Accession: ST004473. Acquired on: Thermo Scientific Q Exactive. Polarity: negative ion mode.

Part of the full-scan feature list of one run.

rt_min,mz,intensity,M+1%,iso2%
11.33,116.929,2.0e6,-,-
11.33,184.997,2.0e6,-,-
11.33,220.050,4.5e6,-,-
11.33,247.069,2.6e6,-,-
11.33,90.019,2.4e6,-,-
11.33,185.157,2.0e6,-,-
11.34,74.024,1.5e7,-,-
11.34,149.055,8.8e6,-,-
11.36,187.080,2.2e6,-,-
11.37,185.076,1.6e8,-,-
11.37,245.097,9.2e7,-,-
11.37,244.094,7.4e6,-,-
11.37,371.160,2.2e7,-,-
11.37,379.146,1.5e7,-,-
11.37,370.157,3.8e6,-,-
11.37,378.150,2.6e6,-,-
11.37,327.101,2.4e6,-,-
11.38,123.048,1.4e7,-,-
11.38,184.073,1.4e7,-,-
11.38,136.052,3.4e6,-,-
11.39,246.101,2.2e6,-,-
11.43,117.019,1.4e7,8,8
11.49,161.046,2.1e6,9,-
11.65,94.030,2.3e6,6,-
11.65,182.010,5.1e6,8,1
11.65,138.020,2.8e6,-,-
11.80,103.004,1.2e7,4,-
12.02,146.966,2.9e6,-,-
12.35,112.937,1.8e6,-,-
12.45,114.936,2.1e6,4,-
12.47,148.053,2.0e6,-,-
12.49,114.936,2.1e6,-,-
12.51,125.900,3.1e6,-,-
12.51,123.902,5.4e6,-,-
12.61,164.039,2.8e6,-,-
12.62,119.054,1.9e6,-,-
12.66,118.051,4.3e7,-,-
12.75,102.056,4.1e6,10,-
12.75,128.035,3.7e6,10,16
12.75,288.120,2.4e6,13,3
12.75,146.046,4.8e7,10,18
12.75,149.056,4.2e6,5,-
12.78,306.077,4.1e7,-,-
12.78,308.073,1.9e6,-,-
12.80,307.080,4.6e6,-,-
12.80,134.018,3.2e6,10,-
12.81,135.021,5.1e6,-,-
12.89,440.133,1.7e6,20,5
12.91,219.563,2.7e6,19,-
12.92,133.014,2.9e7,-,-
12.92,136.024,8.4e6,-,-
12.92,147.030,6.8e6,-,-
12.92,115.004,1.8e6,-,-
12.96,404.044,1.8e6,11,7
12.99,606.074,4.4e6,19,7
13.00,96.960,1.4e8,0,5
13.00,194.927,2.5e7,0,9
13.00,105.989,1.9e6,-,-
13.06,173.009,6.3e6,12,20
13.06,134.895,4.2e6,-,-
13.06,129.019,1.7e6,13,17
13.09,145.062,1.6e7,7,8
13.09,321.088,3.2e6,11,4
13.09,166.015,3.0e6,9,-
13.12,74.025,9.7e6,2,2
13.12,571.068,6.2e6,10,4
13.12,175.025,2.3e6,6,-
13.15,132.030,5.4e6,10,15
13.15,304.115,3.5e6,13,6
13.20,104.035,2.1e7,-,-
13.37,214.049,2.8e7,5,1
13.40,662.102,4.6e6,25,7
13.40,110.985,2.2e6,-,-
13.43,316.117,1.5e7,11,2
13.43,242.080,3.4e6,7,-
13.49,426.023,2.5e6,11,4
13.49,116.929,2.4e6,-,-
13.51,611.145,2.2e7,24,10
13.51,667.065,1.7e7,28,47
13.51,333.029,7.4e6,26,-
13.51,305.069,7.2e6,23,-
13.51,425.081,3.8e6,15,8
13.51,334.026,3.3e6,27,-
13.51,639.105,1.9e6,59,-
13.59,505.988,4.7e6,11,3
13.65,191.020,2.1e7,12,17
13.65,194.030,3.5e6,-,-
13.68,239.077,5.2e6,8,1
13.68,179.056,4.3e6,7,-
13.74,96.961,4.2e6,-,-
13.74,97.000,2.7e6,-,-
13.77,96.939,3.0e6,-,-
13.77,97.000,2.6e6,-,-
13.80,96.970,1.7e8,0,1
13.80,194.946,2.8e7,0,2
13.80,78.959,2.6e7,0,1
13.80,176.936,1.1e7,-,-
13.80,292.924,7.1e6,-,-
13.82,178.973,4.2e6,2,2
13.82,196.895,4.1e6,-,-
